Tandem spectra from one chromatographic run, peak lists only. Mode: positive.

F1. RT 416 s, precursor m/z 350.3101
334.304 [10]  333.296 [29]  152.099 [10]  151.095 [100]  134.087 [4]  133.084 [15]  127.148 [5]  107.070 [5]

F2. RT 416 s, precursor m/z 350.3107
335.310 [4]  334.300 [8]  333.296 [22]  151.094 [100]  133.084 [12]

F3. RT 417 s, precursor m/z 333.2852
299.254 [12]  273.223 [10]  151.094 [43]  150.062 [17]  149.057 [100]  134.091 [9]  133.101 [8]  133.082 [12]  119.084 [8]  105.032 [28]

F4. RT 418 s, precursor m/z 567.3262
554.443 [19]  553.428 [100]  443.329 [8]  371.227 [48]  315.289 [16]  265.164 [13]  183.206 [11]  177.114 [11]  133.084 [15]  119.084 [8]

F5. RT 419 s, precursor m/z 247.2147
230.218 [17]  229.214 [100]  173.155 [7]  159.136 [16]  117.088 [6]  109.102 [5]  103.073 [7]

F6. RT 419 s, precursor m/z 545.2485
543.502 [49]  542.504 [100]  441.315 [57]  425.319 [62]  421.281 [56]  397.286 [59]  329.206 [51]  217.102 [59]  211.206 [71]  142.936 [95]

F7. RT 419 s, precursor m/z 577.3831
575.413 [75]  575.359 [12]  513.386 [12]  495.368 [12]  415.354 [27]  398.346 [30]  397.345 [100]  303.181 [35]  285.173 [18]  267.161 [12]

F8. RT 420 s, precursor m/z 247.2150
231.224 [7]  230.218 [16]  229.214 [100]  171.139 [6]  145.122 [8]  131.103 [9]  119.084 [6]  117.092 [7]  109.103 [5]  103.075 [11]

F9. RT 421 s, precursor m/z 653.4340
645.444 [4]  644.951 [7]  365.134 [14]  339.105 [5]  338.108 [35]  337.104 [100]  177.112 [4]  133.084 [7]

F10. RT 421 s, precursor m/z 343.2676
325.272 [10]  293.218 [8]  269.247 [8]  251.236 [15]  234.226 [17]  233.222 [33]  164.078 [20]  163.074 [100]  149.130 [11]  105.032 [49]

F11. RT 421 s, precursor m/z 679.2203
366.140 [27]  365.134 [100]  338.108 [15]  337.104 [44]  227.127 [5]  143.085 [4]  105.034 [4]

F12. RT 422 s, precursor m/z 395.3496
378.325 [36]  377.324 [100]  196.122 [14]  195.122 [91]  159.116 [19]  147.116 [15]  145.101 [24]  133.085 [31]  131.085 [15]  105.068 [16]

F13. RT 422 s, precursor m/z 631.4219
629.236 [100]  622.941 [7]  507.197 [13]  410.122 [12]  409.126 [27]  337.105 [10]  287.087 [6]  262.113 [6]  261.109 [27]  133.081 [8]

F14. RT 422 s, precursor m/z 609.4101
429.370 [12]  411.361 [10]  396.367 [44]  395.365 [100]  365.136 [10]  289.282 [10]  213.162 [9]  163.074 [42]  133.087 [17]  127.148 [10]

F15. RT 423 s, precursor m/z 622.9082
607.253 [17]  411.365 [7]  369.132 [13]  365.131 [13]  338.107 [8]  337.101 [17]  311.249 [9]  221.116 [23]  163.073 [100]  105.030 [10]

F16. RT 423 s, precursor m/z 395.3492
377.324 [81]  255.207 [25]  241.194 [27]  195.121 [100]  173.131 [27]  159.115 [71]  157.099 [26]  147.115 [30]  145.099 [55]  133.099 [59]

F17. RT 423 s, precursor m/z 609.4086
531.384 [36]  526.428 [22]  447.385 [19]  429.369 [18]  411.361 [19]  396.369 [30]  395.365 [100]  221.118 [17]  163.073 [41]  133.083 [14]

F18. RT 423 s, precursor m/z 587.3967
585.422 [29]  584.479 [19]  581.393 [28]  579.911 [35]  579.413 [51]  578.903 [100]  177.110 [19]  133.085 [52]  124.085 [17]  111.072 [31]

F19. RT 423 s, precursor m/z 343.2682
341.276 [9]  325.273 [10]  324.182 [7]  252.240 [13]  251.234 [22]  233.224 [18]  164.078 [15]  163.073 [100]  135.115 [12]  105.032 [43]

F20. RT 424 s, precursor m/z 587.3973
585.477 [74]  581.894 [57]  581.388 [89]  579.921 [70]  578.917 [91]  510.403 [59]  411.363 [46]  365.128 [67]  311.255 [49]  133.085 [100]

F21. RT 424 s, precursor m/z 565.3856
559.881 [23]  559.375 [21]  557.892 [23]  557.393 [85]  556.896 [100]  457.331 [21]  337.102 [26]  325.194 [27]  177.110 [30]  133.084 [46]

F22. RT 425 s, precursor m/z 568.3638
566.411 [30]  565.910 [61]  565.411 [100]  559.371 [9]  557.904 [9]  557.399 [20]  556.899 [22]  285.278 [7]  257.098 [8]  133.086 [23]

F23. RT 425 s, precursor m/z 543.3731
537.868 [9]  537.359 [29]  535.883 [20]  535.386 [47]  534.881 [100]  437.264 [15]  436.781 [8]  285.277 [8]  133.087 [8]  117.090 [8]

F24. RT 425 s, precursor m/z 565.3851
563.404 [41]  557.901 [44]  557.393 [100]  556.898 [80]  487.178 [40]  365.125 [52]  261.110 [67]  177.113 [67]  166.092 [35]  133.085 [62]

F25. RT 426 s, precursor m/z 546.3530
544.398 [49]  543.895 [75]  543.395 [100]  537.354 [10]  535.891 [10]  535.385 [29]  534.881 [50]  337.106 [24]  177.112 [14]  133.084 [13]

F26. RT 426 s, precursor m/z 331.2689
314.275 [12]  313.272 [100]  275.257 [15]  239.237 [32]  221.223 [16]  150.062 [17]  149.058 [89]  109.099 [29]  105.033 [20]  96.088 [12]

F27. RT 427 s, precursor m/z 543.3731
536.391 [46]  535.389 [62]  534.881 [100]  518.996 [31]  509.299 [28]  383.227 [27]  337.105 [30]  209.074 [28]  133.085 [47]  89.058 [27]

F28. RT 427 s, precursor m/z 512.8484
504.851 [100]  504.354 [93]  415.262 [56]  414.756 [72]  407.245 [55]  406.244 [63]  309.191 [63]  285.274 [96]  221.133 [85]  133.083 [58]

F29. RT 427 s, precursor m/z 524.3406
522.384 [32]  521.885 [84]  521.383 [100]  515.848 [21]  515.350 [26]  513.870 [19]  513.372 [30]  512.869 [80]  504.856 [12]  414.763 [10]

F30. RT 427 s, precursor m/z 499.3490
493.836 [14]  493.331 [30]  492.358 [11]  491.861 [16]  491.358 [80]  490.857 [100]  392.749 [14]  384.234 [8]  177.112 [9]  133.084 [19]

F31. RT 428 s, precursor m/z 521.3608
519.322 [11]  515.844 [16]  515.348 [25]  513.863 [13]  513.374 [67]  512.871 [100]  490.855 [23]  414.759 [14]  285.282 [11]  111.039 [13]

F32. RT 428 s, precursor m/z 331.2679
314.270 [7]  313.269 [20]  239.236 [7]  171.100 [8]  150.061 [9]  149.058 [100]  125.129 [6]  125.058 [7]  105.032 [31]  101.970 [6]

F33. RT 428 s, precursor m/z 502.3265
500.376 [58]  499.870 [63]  499.369 [100]  493.832 [30]  493.336 [29]  491.861 [32]  491.360 [97]  490.857 [92]  482.342 [17]  133.084 [33]

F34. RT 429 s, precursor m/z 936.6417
920.660 [63]  919.651 [100]  737.843 [43]  560.052 [45]  395.369 [75]  329.306 [58]  207.124 [73]  139.143 [42]  133.084 [55]  117.093 [42]

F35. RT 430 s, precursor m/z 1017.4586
1013.549 [54]  745.342 [41]  641.316 [74]  599.284 [63]  545.231 [36]  495.258 [40]  441.205 [38]  201.109 [45]  177.088 [100]  105.031 [42]

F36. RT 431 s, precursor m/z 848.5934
833.613 [10]  832.602 [37]  831.603 [100]  417.359 [9]  397.241 [9]  285.274 [22]  219.126 [8]  177.109 [29]  133.084 [49]  117.089 [11]

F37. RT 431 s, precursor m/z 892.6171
890.537 [67]  875.619 [100]  848.929 [62]  583.401 [58]  427.208 [71]  373.332 [82]  303.290 [64]  230.079 [62]  219.130 [62]  205.138 [67]

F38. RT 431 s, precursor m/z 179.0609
163.133 [4]  162.061 [14]  161.058 [100]  133.063 [33]  121.099 [4]  119.957 [4]  118.040 [6]  107.071 [9]  102.044 [6]

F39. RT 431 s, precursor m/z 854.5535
852.636 [56]  851.643 [67]  850.631 [100]  823.507 [21]  562.365 [22]  529.346 [22]  458.254 [21]  437.296 [29]  427.199 [34]  359.291 [21]

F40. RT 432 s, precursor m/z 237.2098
220.213 [33]  219.209 [100]  163.145 [12]  163.073 [17]  149.129 [20]  135.116 [41]  123.115 [25]  121.100 [21]  109.100 [18]  107.082 [21]

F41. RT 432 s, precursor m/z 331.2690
314.275 [15]  313.272 [100]  257.245 [14]  240.238 [8]  239.234 [45]  149.057 [38]  123.115 [9]  111.116 [8]  109.100 [16]  95.084 [13]

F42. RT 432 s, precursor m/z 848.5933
845.500 [52]  832.617 [89]  831.604 [61]  515.900 [100]  515.395 [73]  515.346 [61]  329.299 [55]  285.275 [66]  227.128 [64]  113.059 [77]

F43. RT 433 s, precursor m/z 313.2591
311.161 [84]  257.245 [30]  239.232 [44]  221.219 [15]  177.090 [15]  161.094 [52]  149.059 [100]  135.041 [26]  109.099 [18]  105.033 [67]

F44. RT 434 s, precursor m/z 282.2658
266.257 [27]  265.251 [100]  248.244 [37]  247.239 [100]  243.229 [96]  163.146 [26]  149.130 [30]  135.114 [28]  121.100 [30]  111.115 [39]

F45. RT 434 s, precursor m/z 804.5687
788.582 [57]  787.582 [71]  548.406 [59]  547.397 [100]  523.391 [46]  329.196 [43]  311.188 [88]  293.176 [46]  221.133 [44]  177.086 [41]

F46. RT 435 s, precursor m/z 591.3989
430.374 [4]  429.370 [12]  413.367 [9]  412.363 [36]  411.360 [100]

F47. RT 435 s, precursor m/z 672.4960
657.504 [11]  656.500 [46]  655.498 [100]  459.280 [12]  329.306 [13]  285.275 [15]  221.135 [12]  177.109 [17]  133.084 [18]  105.033 [9]

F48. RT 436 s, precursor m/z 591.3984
430.368 [4]  429.369 [9]  413.373 [4]  412.365 [34]  411.360 [100]  393.349 [5]  337.111 [4]  159.113 [5]  121.097 [5]  95.087 [6]

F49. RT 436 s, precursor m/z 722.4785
720.582 [40]  718.553 [39]  685.357 [35]  654.357 [35]  365.268 [35]  365.136 [58]  337.099 [100]  233.005 [33]  199.094 [33]  173.087 [44]

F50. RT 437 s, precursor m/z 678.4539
675.543 [5]  674.527 [13]  657.515 [6]  367.142 [5]  366.139 [26]  365.265 [7]  365.134 [100]  339.107 [6]  338.108 [24]  337.103 [57]

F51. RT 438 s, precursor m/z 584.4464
582.368 [23]  581.367 [27]  568.448 [29]  567.445 [100]  371.225 [12]  329.304 [12]  285.278 [18]  221.137 [14]  177.110 [19]  133.084 [14]

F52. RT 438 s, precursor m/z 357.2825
355.280 [10]  339.290 [13]  265.252 [13]  247.239 [12]  245.140 [6]  213.185 [5]  163.073 [100]  146.121 [5]  105.032 [21]  103.071 [6]

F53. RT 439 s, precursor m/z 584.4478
581.363 [7]  569.451 [8]  568.446 [37]  567.444 [100]  371.226 [19]  329.303 [11]  285.276 [12]  221.134 [6]  177.110 [13]  133.084 [13]

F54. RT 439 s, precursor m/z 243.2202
187.165 [43]  173.154 [38]  139.111 [35]  135.113 [34]  131.105 [33]  125.095 [42]  117.090 [35]  103.073 [100]  95.085 [35]  91.052 [40]

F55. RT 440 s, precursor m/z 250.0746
233.078 [17]  232.074 [100]  204.078 [12]  203.071 [13]  178.076 [4]  176.061 [6]  105.032 [5]

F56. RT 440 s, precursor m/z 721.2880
378.194 [21]  365.133 [60]  251.088 [28]  250.084 [100]  232.074 [49]  204.078 [36]  178.092 [31]  177.090 [55]  163.073 [31]  105.032 [64]

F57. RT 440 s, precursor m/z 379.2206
251.088 [17]  250.084 [100]  233.079 [6]  232.073 [27]  205.081 [4]  204.079 [11]  203.072 [8]

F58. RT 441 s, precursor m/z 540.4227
525.424 [7]  524.423 [26]  523.419 [100]  329.304 [10]  327.199 [20]  285.280 [16]  221.137 [7]  197.226 [6]  177.111 [11]  133.085 [14]

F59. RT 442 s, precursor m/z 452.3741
436.369 [29]  435.365 [100]  285.277 [7]  239.147 [30]  221.134 [5]  177.110 [9]  133.084 [18]

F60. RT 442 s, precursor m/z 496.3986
481.395 [6]  480.393 [26]  479.392 [100]  329.305 [8]  286.281 [4]  285.276 [24]  284.177 [5]  283.174 [31]  177.110 [20]  133.083 [20]

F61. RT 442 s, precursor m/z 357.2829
355.277 [14]  340.292 [10]  339.287 [54]  265.249 [77]  247.240 [48]  177.160 [13]  163.073 [100]  149.130 [14]  135.116 [11]  105.033 [50]

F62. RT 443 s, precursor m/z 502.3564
499.378 [100]  376.237 [68]  354.708 [74]  336.167 [88]  293.211 [65]  262.199 [65]  249.187 [82]  199.094 [65]  185.114 [71]  143.075 [65]

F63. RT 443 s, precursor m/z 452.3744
436.368 [32]  435.366 [100]  391.336 [6]  285.275 [14]  239.145 [37]  221.136 [7]  195.118 [5]  177.110 [10]  134.090 [5]  133.085 [16]

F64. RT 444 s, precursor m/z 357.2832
355.277 [17]  340.293 [7]  339.286 [34]  265.250 [19]  247.240 [25]  163.073 [100]  151.146 [9]  106.041 [6]  105.032 [53]  95.081 [9]

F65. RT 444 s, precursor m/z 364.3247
348.316 [12]  347.313 [72]  285.274 [5]  243.093 [7]  197.223 [5]  152.099 [11]  151.095 [100]  134.085 [7]  133.085 [36]  113.131 [5]

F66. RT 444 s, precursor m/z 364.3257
348.316 [11]  347.314 [39]  327.296 [4]  285.275 [11]  243.096 [6]  165.080 [5]  152.098 [9]  151.095 [100]  141.161 [4]  133.085 [29]

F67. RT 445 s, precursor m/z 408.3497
393.345 [8]  392.344 [23]  391.338 [100]  365.131 [13]  252.048 [9]  251.044 [67]  195.121 [45]  177.110 [9]  172.136 [8]  133.084 [25]

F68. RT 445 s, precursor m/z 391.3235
377.336 [11]  295.262 [9]  269.059 [9]  252.052 [18]  251.044 [100]  195.119 [26]  171.115 [7]  147.115 [8]  133.088 [10]  107.966 [11]

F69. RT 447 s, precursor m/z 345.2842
343.196 [11]  313.268 [9]  271.264 [9]  240.231 [9]  164.078 [23]  163.074 [100]  137.131 [8]  123.117 [8]  121.097 [9]  105.032 [46]

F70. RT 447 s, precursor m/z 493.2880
491.238 [25]  414.323 [35]  413.322 [100]  257.229 [28]  217.186 [21]  203.988 [24]  184.990 [21]  177.165 [23]  168.019 [22]  111.087 [26]

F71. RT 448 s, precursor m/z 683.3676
681.443 [24]  680.434 [13]  679.445 [20]  413.184 [14]  366.137 [62]  365.133 [100]  339.103 [31]  338.106 [32]  337.104 [70]  293.209 [17]

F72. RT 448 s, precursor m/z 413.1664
411.356 [15]  311.272 [12]  295.258 [21]  291.031 [25]  273.027 [100]  199.072 [12]  188.162 [12]  171.121 [12]  146.099 [12]  145.099 [12]

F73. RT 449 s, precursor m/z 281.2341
263.234 [67]  245.225 [100]  221.226 [29]  179.176 [25]  161.130 [32]  149.132 [27]  147.114 [25]  137.094 [24]  133.099 [29]  111.116 [21]

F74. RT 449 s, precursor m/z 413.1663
411.358 [20]  411.313 [25]  396.379 [21]  394.408 [47]  349.102 [29]  347.115 [28]  295.254 [21]  291.038 [29]  273.028 [100]  139.079 [23]

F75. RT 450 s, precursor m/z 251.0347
233.223 [61]  233.037 [86]  152.097 [61]  152.056 [100]  139.042 [75]  127.054 [67]  121.099 [67]  101.054 [61]  95.083 [69]  95.051 [58]

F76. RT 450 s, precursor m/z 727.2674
365.134 [7]  339.249 [5]  339.111 [5]  338.106 [20]  337.231 [15]  337.103 [100]

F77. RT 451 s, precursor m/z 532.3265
524.870 [8]  457.357 [12]  453.393 [16]  452.391 [65]  436.368 [34]  435.366 [100]  310.282 [24]  309.276 [79]  274.134 [8]  239.142 [10]

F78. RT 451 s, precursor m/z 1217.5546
1214.682 [86]  999.476 [64]  841.424 [68]  745.337 [100]  559.297 [77]  549.370 [61]  470.908 [59]  273.163 [80]  201.110 [86]  183.109 [59]

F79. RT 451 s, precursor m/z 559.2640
551.292 [60]  549.394 [60]  455.323 [93]  439.343 [100]  280.903 [75]  261.107 [63]  149.055 [63]  145.075 [75]  142.940 [93]  100.085 [63]

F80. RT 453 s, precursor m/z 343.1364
327.293 [6]  293.235 [5]  279.226 [8]  215.038 [6]  199.025 [5]  197.119 [5]  164.076 [17]  163.073 [100]  137.131 [5]  105.032 [34]

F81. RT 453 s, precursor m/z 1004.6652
989.696 [10]  987.684 [15]  603.308 [12]  559.281 [11]  311.286 [15]  310.279 [37]  309.325 [13]  309.278 [100]  235.131 [10]  229.184 [11]

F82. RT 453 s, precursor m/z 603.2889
483.381 [33]  366.133 [42]  365.135 [100]  363.153 [27]  325.207 [31]  283.264 [28]  237.067 [25]  203.143 [25]  163.069 [25]  142.937 [32]

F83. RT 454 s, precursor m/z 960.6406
944.669 [8]  943.646 [10]  603.309 [16]  561.341 [12]  481.267 [13]  310.282 [23]  309.277 [100]  234.074 [8]  221.133 [7]  215.032 [8]

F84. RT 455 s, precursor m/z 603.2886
523.412 [21]  523.349 [19]  483.361 [21]  366.137 [23]  365.133 [100]  343.214 [17]  283.261 [18]  261.107 [25]  243.108 [21]  142.939 [25]

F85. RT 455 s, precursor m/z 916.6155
900.641 [7]  899.629 [7]  790.008 [8]  677.959 [5]  603.318 [12]  365.138 [6]  321.920 [5]  310.281 [23]  309.276 [100]  247.932 [7]

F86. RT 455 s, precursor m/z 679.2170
677.444 [5]  676.468 [6]  675.454 [6]  658.417 [4]  367.141 [6]  366.137 [23]  365.134 [100]  339.112 [6]  338.105 [14]  337.102 [38]

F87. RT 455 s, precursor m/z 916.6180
913.557 [10]  899.636 [13]  603.311 [9]  335.287 [7]  310.280 [28]  309.278 [100]  149.135 [10]  109.061 [12]  105.068 [8]  95.081 [10]

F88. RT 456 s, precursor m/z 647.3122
569.477 [27]  528.405 [24]  527.391 [34]  465.376 [20]  365.135 [24]  338.097 [21]  337.102 [100]  277.218 [21]  149.056 [27]  144.943 [22]

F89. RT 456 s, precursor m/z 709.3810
367.144 [10]  366.136 [25]  365.134 [100]

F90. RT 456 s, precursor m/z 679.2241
677.426 [4]  469.361 [5]  366.135 [35]  365.134 [100]  338.103 [6]  337.103 [55]  147.117 [4]

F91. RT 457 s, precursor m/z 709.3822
366.139 [22]  365.134 [100]

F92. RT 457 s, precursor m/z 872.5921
856.598 [10]  855.600 [15]  735.404 [8]  365.168 [6]  332.123 [5]  310.281 [26]  309.277 [100]  163.077 [5]  121.101 [5]  97.097 [6]

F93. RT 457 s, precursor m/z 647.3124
645.454 [34]  643.518 [37]  639.429 [18]  636.948 [18]  528.392 [31]  527.392 [56]  365.137 [17]  338.114 [22]  337.101 [100]  195.059 [20]

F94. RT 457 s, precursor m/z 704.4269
669.413 [14]  497.347 [8]  433.208 [8]  366.138 [10]  365.133 [100]  281.243 [12]  217.103 [16]  173.078 [9]  163.075 [19]  111.042 [9]

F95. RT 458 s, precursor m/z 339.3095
337.104 [100]  303.311 [6]  258.250 [5]  257.247 [20]  239.232 [10]  149.130 [6]  139.108 [4]  135.118 [4]  123.114 [5]  109.098 [8]

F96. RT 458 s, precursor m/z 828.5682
825.522 [8]  812.583 [5]  811.575 [11]  591.429 [6]  379.321 [9]  337.105 [6]  310.281 [21]  309.276 [100]  231.198 [5]  173.153 [10]

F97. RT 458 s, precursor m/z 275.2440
258.249 [18]  257.246 [100]  219.208 [4]  163.150 [4]  145.119 [4]  139.110 [4]  131.106 [6]  117.093 [4]  103.074 [4]

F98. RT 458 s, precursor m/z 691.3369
612.471 [21]  611.472 [23]  572.420 [50]  571.415 [100]  433.205 [26]  391.276 [26]  379.323 [22]  366.141 [21]  283.104 [21]  239.081 [28]

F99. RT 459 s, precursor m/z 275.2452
259.256 [5]  258.249 [30]  257.247 [100]  159.136 [7]  135.115 [5]  131.105 [5]  117.090 [5]  103.074 [7]

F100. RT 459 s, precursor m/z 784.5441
782.468 [16]  781.459 [19]  780.424 [12]  768.548 [14]  767.550 [15]  531.321 [14]  337.096 [7]  310.280 [24]  309.277 [100]  218.104 [7]

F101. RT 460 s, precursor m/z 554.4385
539.612 [17]  538.606 [32]  537.604 [100]  493.558 [12]  343.423 [37]  327.304 [30]  265.246 [16]  251.318 [12]  133.128 [41]  117.127 [17]

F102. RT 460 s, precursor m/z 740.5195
738.627 [15]  737.631 [36]  736.636 [21]  724.756 [15]  723.754 [50]  441.496 [12]  337.210 [30]  310.379 [25]  309.374 [100]  109.133 [15]

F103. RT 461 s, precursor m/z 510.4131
495.729 [6]  494.724 [34]  493.721 [100]  365.361 [6]  283.353 [18]  221.278 [8]  187.216 [7]  179.226 [6]  177.220 [16]  133.167 [13]

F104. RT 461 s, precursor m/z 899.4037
777.897 [11]  705.782 [9]  578.668 [22]  577.666 [49]  378.435 [17]  377.431 [76]  178.205 [10]  177.202 [100]  111.111 [22]  105.099 [26]

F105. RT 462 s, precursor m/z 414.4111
398.678 [10]  398.437 [11]  397.673 [47]  396.669 [100]  333.385 [13]  247.133 [15]  157.199 [17]  135.164 [13]  100.135 [17]

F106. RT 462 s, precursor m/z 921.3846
918.764 [38]  917.761 [40]  599.469 [48]  566.143 [36]  545.406 [53]  377.310 [31]  322.032 [32]  255.241 [29]  178.150 [25]  177.147 [100]

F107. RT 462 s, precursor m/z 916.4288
790.244 [12]  777.644 [17]  578.488 [17]  577.483 [21]  377.311 [35]  255.239 [12]  177.145 [100]  123.084 [17]  111.079 [17]  105.065 [48]

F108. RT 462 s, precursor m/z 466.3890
450.529 [30]  449.525 [100]  343.426 [6]  240.227 [11]  239.221 [40]  195.181 [6]  177.161 [6]  151.141 [5]  134.131 [6]  133.126 [23]

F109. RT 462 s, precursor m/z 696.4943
679.728 [19]  657.619 [17]  546.974 [19]  365.247 [19]  337.207 [23]  309.373 [100]  293.277 [15]  292.280 [13]  269.333 [19]  125.131 [13]

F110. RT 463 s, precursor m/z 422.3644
407.359 [9]  406.359 [33]  405.356 [100]  340.288 [7]  339.280 [9]  251.041 [6]  196.124 [6]  195.121 [51]  177.112 [5]  133.083 [24]

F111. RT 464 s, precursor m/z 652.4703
636.467 [5]  635.472 [11]  564.360 [5]  339.112 [7]  338.104 [37]  337.103 [100]  310.281 [7]  309.277 [11]  165.087 [5]  133.082 [5]

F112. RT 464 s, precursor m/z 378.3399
363.341 [7]  362.335 [15]  361.329 [74]  357.187 [6]  341.312 [5]  339.181 [6]  299.294 [7]  255.264 [6]  151.095 [100]  133.084 [34]

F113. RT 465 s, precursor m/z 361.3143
164.077 [18]  163.074 [100]  151.095 [11]  133.084 [6]  105.033 [29]

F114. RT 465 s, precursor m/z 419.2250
405.351 [12]  399.314 [12]  383.324 [13]  340.287 [20]  339.284 [100]  251.039 [13]  195.121 [15]  189.022 [12]  177.110 [12]  143.070 [34]

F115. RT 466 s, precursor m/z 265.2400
248.242 [29]  247.240 [100]  191.179 [24]  163.149 [22]  149.131 [35]  137.129 [20]  135.114 [47]  123.115 [21]  121.100 [31]  99.077 [20]

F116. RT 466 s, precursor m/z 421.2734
405.351 [15]  384.331 [15]  383.328 [16]  365.314 [17]  340.286 [19]  339.324 [12]  339.284 [100]  251.043 [21]  195.125 [27]  133.103 [15]

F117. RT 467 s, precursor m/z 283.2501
265.251 [43]  247.240 [100]  167.140 [24]  163.147 [37]  153.125 [37]  149.130 [46]  135.116 [30]  125.095 [29]  121.099 [32]  107.085 [25]

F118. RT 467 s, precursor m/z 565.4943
547.509 [7]  529.496 [10]  284.264 [9]  283.261 [45]  266.253 [17]  265.251 [100]  247.240 [16]  199.167 [5]  135.115 [5]  121.098 [6]

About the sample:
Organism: Homo sapiens
Mass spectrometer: maXis
Material: skin swab
Title: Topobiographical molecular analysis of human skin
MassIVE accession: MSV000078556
